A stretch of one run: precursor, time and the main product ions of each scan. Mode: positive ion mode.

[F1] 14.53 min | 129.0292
- [56.965,4]
- [94.986,6]
- [95.009,3]
- [97.005,28]
- [100.929,4]
- [118.919,4]
- [129.030,100]

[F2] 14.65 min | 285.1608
- [92.047,13]
- [133.044,17]
- [183.093,85]
- [184.094,9]
- [190.158,6]
- [193.086,4]
- [208.121,9]
- [211.087,100]
- [221.196,7]
- [253.125,5]
- [285.157,9]

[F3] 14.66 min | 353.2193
- [73.064,11]
- [89.058,20]
- [102.064,15]
- [133.086,36]
- [146.094,8]
- [149.096,7]
- [155.098,30]
- [161.117,14]
- [177.113,26]
- [199.127,45]
- [221.117,10]
- [221.138,51]
- [243.158,15]
- [265.161,13]
- [279.837,12]
- [286.173,9]
- [287.174,6]
- [294.832,12]
- [295.149,4]
- [295.186,12]
- [309.196,8]
- [309.685,18]
- [318.179,5]
- [322.389,3]
- [323.839,13]
- [323.867,15]
- [326.382,3]
- [353.220,100]

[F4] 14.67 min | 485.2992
- [102.065,10]
- [124.080,12]
- [133.088,14]
- [177.113,9]
- [243.155,8]
- [265.164,27]
- [276.171,8]
- [309.187,8]
- [324.204,15]
- [352.375,8]
- [397.248,8]
- [408.259,9]
- [409.972,8]
- [411.925,8]
- [419.260,10]
- [428.843,8]
- [441.277,9]
- [469.663,8]
- [469.919,8]
- [470.191,8]
- [471.292,8]
- [472.289,9]
- [477.484,8]
- [483.222,8]
- [483.308,13]
- [483.386,39]
- [483.457,16]
- [483.547,34]
- [483.710,9]
- [485.296,100]

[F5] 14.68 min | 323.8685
- [69.056,7]
- [89.060,13]
- [124.081,52]
- [133.088,39]
- [146.093,50]
- [155.159,32]
- [155.195,7]
- [161.112,11]
- [168.111,42]
- [168.141,5]
- [168.941,10]
- [177.114,45]
- [189.128,40]
- [199.120,7]
- [221.134,73]
- [222.140,9]
- [231.098,5]
- [235.812,29]
- [250.154,16]
- [265.164,48]
- [279.844,100]
- [280.182,46]
- [283.170,33]
- [294.725,18]
- [294.854,34]
- [295.132,10]
- [309.192,81]

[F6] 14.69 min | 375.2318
- [80.054,24]
- [117.089,25]
- [118.095,7]
- [178.116,15]
- [190.120,19]
- [199.127,7]
- [221.139,35]
- [239.234,5]
- [242.149,8]
- [243.154,100]
- [243.233,5]
- [243.933,12]
- [258.156,25]
- [265.164,51]
- [279.841,7]
- [287.133,12]
- [287.171,49]
- [309.188,16]
- [309.694,6]
- [331.204,24]
- [331.702,31]
- [331.995,26]
- [340.408,22]
- [345.881,15]
- [346.208,27]
- [353.223,11]
- [353.723,19]
- [360.881,7]
- [367.887,25]
- [371.231,12]
- [375.231,29]

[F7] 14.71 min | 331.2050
- [124.083,4]
- [133.087,14]
- [155.098,9]
- [162.120,4]
- [177.114,13]
- [199.124,21]
- [221.138,15]
- [235.812,4]
- [243.154,100]
- [243.278,4]
- [265.163,21]
- [287.181,23]
- [287.685,7]
- [301.846,9]
- [302.178,9]
- [308.180,4]
- [309.189,8]
- [331.208,10]

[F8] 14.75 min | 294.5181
- [89.063,12]
- [102.068,100]
- [124.080,31]
- [133.084,68]
- [155.100,67]
- [177.113,11]
- [178.119,7]
- [195.115,52]
- [195.159,4]
- [199.123,67]
- [220.127,18]
- [221.138,30]
- [254.140,21]
- [258.243,5]
- [263.158,18]
- [265.155,68]
- [279.845,56]
- [280.173,44]
- [282.923,40]

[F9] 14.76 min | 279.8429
- [89.059,47]
- [124.079,41]
- [133.088,13]
- [136.166,7]
- [169.109,19]
- [177.112,30]
- [190.119,17]
- [199.126,100]
- [221.118,13]
- [265.144,56]
- [279.843,63]

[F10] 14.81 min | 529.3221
- [87.042,14]
- [89.058,18]
- [124.082,13]
- [133.086,16]
- [177.113,24]
- [221.140,14]
- [265.170,14]
- [361.893,13]
- [412.256,10]
- [419.096,9]
- [467.566,9]
- [476.693,9]
- [485.297,15]
- [491.151,9]
- [496.441,9]
- [507.313,11]
- [513.490,9]
- [515.313,11]
- [515.920,9]
- [517.297,9]
- [518.664,9]
- [525.142,10]
- [527.060,18]
- [527.156,11]
- [527.247,16]
- [527.278,15]
- [527.325,28]
- [527.411,28]
- [527.496,22]
- [527.583,22]
- [527.748,11]
- [529.324,100]

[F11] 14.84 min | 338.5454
- [73.064,63]
- [89.062,24]
- [103.017,5]
- [124.081,37]
- [133.086,35]
- [146.094,59]
- [168.110,64]
- [177.110,28]
- [189.112,23]
- [190.120,57]
- [199.126,20]
- [212.242,35]
- [221.139,16]
- [234.146,11]
- [259.828,25]
- [265.169,60]
- [272.153,32]
- [272.180,6]
- [279.110,9]
- [279.845,100]
- [280.173,69]
- [280.776,35]
- [282.928,56]
- [287.184,32]
- [305.902,10]
- [308.864,43]
- [309.195,73]
- [309.862,63]
- [310.200,16]
- [327.204,11]

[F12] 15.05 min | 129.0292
- [59.008,4]
- [84.958,5]
- [85.012,7]
- [97.005,56]
- [100.931,12]
- [111.117,19]
- [115.008,7]
- [129.031,100]

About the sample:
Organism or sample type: Mus musculus
MS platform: 6545 Q-TOF LC/MS
Health: ARDS (acute respiratory distress syndrome)
Extract: chloroform-methanol-water (1:3:1)
Material: bronchoalveolar lavage fluid
Latitude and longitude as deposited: 40.00 N, 83.02 W
Treatment: IL-4 engineered extracellular vesicles
Data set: Untargeted metabolomics of mice BALF (treatment of ARDS with EVs)
Repository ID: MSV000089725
